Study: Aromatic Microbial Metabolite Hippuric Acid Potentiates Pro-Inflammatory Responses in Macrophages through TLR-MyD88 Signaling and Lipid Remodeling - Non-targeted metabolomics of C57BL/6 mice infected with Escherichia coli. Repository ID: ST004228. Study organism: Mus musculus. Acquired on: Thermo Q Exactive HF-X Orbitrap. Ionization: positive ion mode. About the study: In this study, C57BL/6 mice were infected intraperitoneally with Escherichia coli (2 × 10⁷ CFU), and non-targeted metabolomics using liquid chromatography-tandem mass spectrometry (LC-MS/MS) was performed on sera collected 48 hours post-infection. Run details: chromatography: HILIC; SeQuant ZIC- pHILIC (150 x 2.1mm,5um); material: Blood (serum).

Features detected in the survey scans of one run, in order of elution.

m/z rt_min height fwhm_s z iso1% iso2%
185.185 9.43 5.4e5 11 - - -
128.082 9.43 1.5e5 121 - - -
262.129 9.43 1.2e5 74 - - -
212.107 9.43 1.1e5 34 - - -
76.040 9.45 1.5e5 33 - - -
227.201 9.45 1.3e5 121 - - -
458.882 9.45 1.1e5 33 - - -
124.097 9.47 3.6e6 26 - - -
120.070 9.47 1.2e5 8 - - -
212.090 9.48 5.8e5 20 - - -
86.064 9.48 4.7e5 11 - - -
154.021 9.48 1.8e5 10 - - -
78.040 9.48 1.1e5 8 - - -
63.048 9.50 1.1e6 10 - - -
83.061 9.50 1.0e6 45 - - -
109.054 9.52 8.7e5 9 - - -
106.050 9.52 4.0e5 12 - - -
188.035 9.52 2.3e5 11 - - -
348.189 9.52 1.4e5 11 - - -
208.155 9.52 1.1e5 59 - - -
106.087 9.54 4.8e5 16 - - -
110.060 9.54 2.5e5 18 - - -
122.084 9.54 1.1e5 18 - - -
110.059 9.56 2.1e5 9 - - -
152.129 9.58 4.4e6 9 - - -
217.108 9.60 4.5e6 25 - - -
254.949 9.60 2.6e5 26 - - -
274.932 9.60 2.3e5 25 - - -
127.076 9.62 4.0e5 18 - - -
176.103 9.62 3.4e5 10 - - -
141.060 9.62 1.8e5 10 - - -
105.070 9.62 1.5e5 23 - - -
104.079 9.62 1.3e5 36 - - -
225.124 9.62 1.2e5 40 - - -
352.909 9.62 1.1e5 27 - - -
104.046 9.62 1.0e5 9 - - -
92.047 9.64 1.6e6 18 - - -
80.050 9.64 1.0e6 14 - - -
236.002 9.64 3.2e5 12 - - -
121.045 9.64 3.1e5 11 - - -
183.020 9.64 2.4e5 15 - - -
191.009 9.64 1.2e5 14 - - -
277.028 9.64 1.2e5 11 - - -
151.097 9.65 2.7e6 11 - - -
190.108 9.65 2.5e6 75 - - -
138.052 9.65 6.3e5 12 - - -
77.028 9.65 3.8e5 11 - - -
236.938 9.65 2.1e5 40 - - -
159.077 9.65 1.7e5 12 - - -
354.908 9.65 1.5e5 24 - - -
217.033 9.65 1.5e5 9 - - -
138.058 9.65 1.4e5 10 - - -
187.133 9.65 1.2e5 28 - - -
61.040 9.67 1.9e6 22 - - -
161.037 9.67 4.0e5 10 - - -
123.041 9.67 2.5e5 50 - - -
115.964 9.67 2.2e5 68 - - -
258.920 9.67 1.2e5 29 - - -
236.074 9.67 1.2e5 25 - - -
257.984 9.69 1.1e5 12 - - -
212.165 9.71 1.1e5 123 - - -
165.055 9.71 1.1e5 14 - - -
137.133 9.73 1.1e5 32 - - -
128.954 9.75 1.9e5 16 - - -
156.991 9.77 1.0e6 105 - - -
198.954 9.77 8.0e5 39 - - -
105.043 9.77 1.3e5 39 - - -
139.018 9.79 2.7e5 56 - - -
220.936 9.79 1.7e5 27 - - -
261.121 9.81 3.8e5 23 - - -
127.076 9.81 3.1e5 9 - - -
395.920 9.81 1.1e5 32 - - -
290.906 9.81 1.0e5 39 - - -
176.972 9.82 2.0e6 61 - - -
158.987 9.82 3.9e5 69 - - -
298.913 9.82 1.3e5 19 - - -
64.016 9.84 6.5e5 29 - - -
104.073 9.84 2.7e5 20 - - -
97.992 9.84 1.7e5 71 - - -
276.931 9.86 3.3e5 35 - - -
62.982 9.86 1.1e5 18 - - -
59.061 9.88 4.5e6 27 - - -
130.159 9.88 2.1e6 8 - - -
157.989 9.88 2.7e5 71 - - -
271.976 9.88 1.4e5 77 - - -
61.040 9.90 1.8e6 33 - - -
251.042 9.90 1.2e6 7 - - -
271.028 9.90 1.1e6 8 - - -
248.043 9.90 7.1e5 7 - - -
164.067 9.90 1.4e5 23 - - -
287.002 9.90 1.4e5 6 - - -
273.024 9.90 1.4e5 6 - - -
293.010 9.90 1.2e5 6 - - -
104.079 9.90 1.1e5 14 - - -
104.073 9.92 2.9e5 9 - - -
250.045 9.92 2.4e5 7 - - -
114.094 9.92 1.5e5 9 - - -
62.260 9.92 1.4e5 7 - - -
62.261 9.92 1.2e5 6 - - -
280.936 9.94 1.5e5 5 - - -
